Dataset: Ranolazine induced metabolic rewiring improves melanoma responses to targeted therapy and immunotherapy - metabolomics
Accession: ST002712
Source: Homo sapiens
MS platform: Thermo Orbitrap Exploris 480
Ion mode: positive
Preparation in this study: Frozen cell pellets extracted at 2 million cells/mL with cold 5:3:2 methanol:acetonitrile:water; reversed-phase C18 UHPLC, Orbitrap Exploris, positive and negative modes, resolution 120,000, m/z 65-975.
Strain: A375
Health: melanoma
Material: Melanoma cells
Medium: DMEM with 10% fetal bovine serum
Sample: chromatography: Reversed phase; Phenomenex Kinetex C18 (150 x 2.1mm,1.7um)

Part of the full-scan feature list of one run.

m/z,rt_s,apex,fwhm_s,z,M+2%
79.018,231,2.0e5,6,-,-
203.086,231,1.5e5,4,-,-
412.777,232,3.9e5,2,-,-
230.890,232,2.0e5,3,-,-
82.019,232,1.4e5,4,-,-
472.735,232,1.4e5,2,-,-
104.542,232,8.6e5,3,-,-
82.022,232,7.8e5,5,-,-
399.770,232,7.1e5,4,-,-
139.018,232,5.5e5,5,-,-
123.049,232,5.0e5,3,-,-
74.531,232,5.0e5,4,-,-
312.943,232,4.1e5,4,-,-
102.553,232,3.0e5,4,-,-
234.957,232,3.0e5,9,-,-
93.504,232,2.5e5,4,-,-
240.161,232,1.9e5,4,-,-
92.522,232,1.8e5,5,-,-
116.962,232,1.8e5,3,-,-
185.023,232,1.6e5,5,-,-
69.994,232,1.4e5,3,-,-
128.019,232,1.3e5,4,-,-
249.939,232,1.2e5,4,-,-
99.034,232,1.2e5,2,-,-
171.006,232,1.1e5,2,-,-
192.976,232,1.0e5,4,-,-
102.533,232,4.4e5,3,-,-
84.960,232,2.0e5,5,-,-
103.032,232,1.9e5,3,-,-
125.055,232,1.8e5,2,-,-
218.984,232,1.5e5,4,-,-
208.039,232,1.3e5,3,-,-
203.971,232,7.2e4,6,-,-
85.076,233,7.6e5,2,-,-
70.013,233,6.9e5,6,-,-
99.531,233,4.9e5,6,-,-
91.028,233,4.4e5,7,-,-
111.023,233,3.4e5,2,-,-
83.517,233,3.3e5,4,-,-
101.071,233,2.1e5,2,-,-
205.632,233,1.6e5,3,-,-
114.028,233,1.1e5,2,-,-
123.040,233,5.8e5,3,-,-
143.997,233,4.1e5,5,-,-
131.055,233,2.4e5,3,-,-
89.011,233,1.7e5,2,-,-
219.648,233,1.3e5,3,-,-
215.980,233,1.1e5,3,-,-
69.045,233,8.0e4,5,-,-
241.607,233,6.5e4,3,-,-
97.991,233,3.6e5,6,-,-
97.534,233,1.8e5,6,-,-
190.979,233,1.4e5,5,-,-
120.026,233,7.6e4,4,-,-
302.914,233,2.0e5,4,-,-
261.888,233,1.3e5,4,-,-
124.544,233,1.0e5,2,-,-
215.983,233,7.6e4,1,-,-
91.505,234,9.2e5,3,-,-
74.060,234,3.3e5,17,-,-
213.983,234,3.1e5,5,-,-
308.858,234,1.4e5,2,-,-
176.952,234,1.2e5,3,-,-
131.930,234,3.9e5,3,-,-
170.961,234,1.8e5,4,-,-
112.021,234,1.6e5,2,-,-
133.927,234,1.2e5,3,-,-
113.518,234,1.1e5,3,-,-
250.612,234,9.8e4,3,-,-
149.953,234,8.3e4,6,-,-
94.547,234,3.5e5,1,-,-
282.910,234,1.5e5,4,-,-
98.016,234,1.1e5,2,-,-
149.940,234,8.2e4,1,-,-
292.886,234,5.1e4,3,-,-
132.004,234,2.4e5,15,-,-
184.003,234,2.0e5,3,-,-
150.014,234,1.8e5,15,-,-
102.032,234,1.2e5,2,-,-
102.128,234,7.0e4,16,-,-
131.023,234,5.8e4,3,-,-
173.030,235,3.8e5,13,-,-
199.975,235,2.3e5,3,-,-
201.976,235,1.7e5,4,-,-
196.994,235,7.8e4,7,-,-
69.994,235,6.6e4,3,-,-
176.972,235,5.1e4,2,-,-
142.967,235,4.2e4,2,-,-
193.989,235,8.4e4,8,-,-
130.540,235,6.6e4,3,-,-
142.976,235,6.1e4,2,-,-
126.990,235,6.0e4,2,-,-
284.286,235,4.4e4,1,-,-
109.524,235,1.5e5,5,-,-
168.999,235,1.1e5,8,-,-
75.055,235,4.7e4,2,-,-
96.011,235,1.8e5,6,-,-
130.492,235,1.3e5,5,-,-
137.037,236,2.5e5,8,-,-
155.003,236,7.3e4,8,-,-
111.043,236,5.0e4,2,-,-
169.002,236,5.8e4,8,-,-
110.023,236,2.6e5,3,-,-
140.951,236,1.6e5,10,-,-
115.527,236,8.6e4,9,-,-
150.988,236,8.5e4,7,-,-
110.025,236,7.5e4,2,-,-
166.004,236,5.4e4,6,-,-
78.999,236,4.9e4,2,-,-
166.107,236,4.3e4,2,-,-
160.984,236,3.9e4,2,-,-
144.982,237,7.1e5,3,-,-
181.996,237,1.1e5,9,-,-
163.133,237,5.2e4,3,-,-
194.975,237,3.7e4,4,-,-
126.972,237,9.1e5,9,-,-
115.964,237,4.2e5,6,-,-
125.530,237,2.2e5,9,-,-
94.547,237,1.9e5,2,-,-
171.101,237,4.9e4,2,-,-
117.028,237,4.5e4,6,-,-
241.607,237,4.2e4,2,-,-
149.988,237,6.6e5,6,-,-
127.972,237,1.0e5,8,-,-
166.991,237,7.2e4,9,-,-
85.076,237,8.5e4,7,-,-
68.993,238,3.9e5,6,-,-
442.192,238,4.1e4,6,-,-
108.962,238,1.1e5,6,-,-
403.249,238,4.8e4,1,-,-
93.004,238,6.6e4,2,-,-
114.022,238,5.5e4,5,-,-
105.016,238,2.4e5,9,-,-
119.029,238,8.8e4,6,-,-
166.107,238,4.8e4,2,-,-
87.055,238,3.7e4,5,-,-
138.495,239,5.1e4,4,-,-
179.062,239,4.9e4,4,-,-
137.538,239,3.8e4,2,-,-
117.024,239,1.8e5,10,-,-
193.504,239,1.1e5,7,-,-
275.938,239,5.1e4,3,-,-
130.008,239,6.0e5,13,-,-
148.019,239,2.4e5,12,-,-
247.943,239,1.8e5,6,-,-
125.964,239,1.1e5,8,-,-
381.131,239,9.6e4,2,-,-
182.962,239,6.2e4,6,-,-
360.152,239,4.8e4,10,-,-
231.971,239,4.6e4,12,-,-
376.176,239,4.5e4,3,-,-
171.101,239,4.3e4,4,-,-
204.045,240,8.1e4,11,-,-
299.277,240,5.1e4,21,-,-
176.013,240,4.8e5,10,-,-
227.410,240,1.6e5,2,-,-
610.184,240,8.6e4,24,-,-
111.023,240,5.3e4,4,-,-
179.063,240,4.6e4,5,-,-
199.029,240,7.3e5,8,1,-
161.050,240,1.5e5,11,-,-
94.547,240,1.2e5,2,-,-
282.910,240,4.3e4,1,-,-
163.018,240,6.8e4,7,-,-
325.921,240,4.9e4,9,-,-
239.201,240,4.4e4,4,-,-
125.055,241,5.5e4,2,-,-
284.258,241,4.1e4,11,-,-
297.262,241,3.8e4,1,-,-
311.222,241,3.7e4,5,-,-
125.038,241,3.9e4,3,-,-
106.992,241,7.2e4,10,-,-
191.001,241,3.9e4,4,-,-
174.112,241,3.8e4,2,-,-
171.101,241,5.4e4,6,-,-
111.043,241,4.4e4,2,-,-
171.034,242,1.6e5,10,-,-
116.976,242,5.3e4,9,-,-
111.081,242,4.1e4,9,-,-
143.040,242,4.5e5,27,-,-
227.407,242,1.2e5,2,-,-
112.520,242,1.1e5,2,-,-
175.018,242,7.2e4,11,-,-
131.055,242,4.6e4,2,-,-
239.128,242,3.7e4,5,-,-
94.546,243,1.6e5,5,-,-
107.020,243,5.5e4,11,-,-
594.158,243,4.2e4,58,-,-
125.536,244,4.1e4,7,-,-
432.026,244,4.6e4,3,-,-
211.133,244,3.9e4,12,-,-
611.185,245,4.2e4,21,-,-
194.118,245,4.1e4,4,-,-
119.090,245,3.9e4,4,-,-
213.149,245,3.7e4,2,-,-
98.510,245,3.7e4,8,-,-
411.021,245,4.8e4,8,-,-
284.286,245,3.8e4,13,-,-
171.102,245,6.3e4,10,-,-
94.547,246,1.0e5,6,-,-
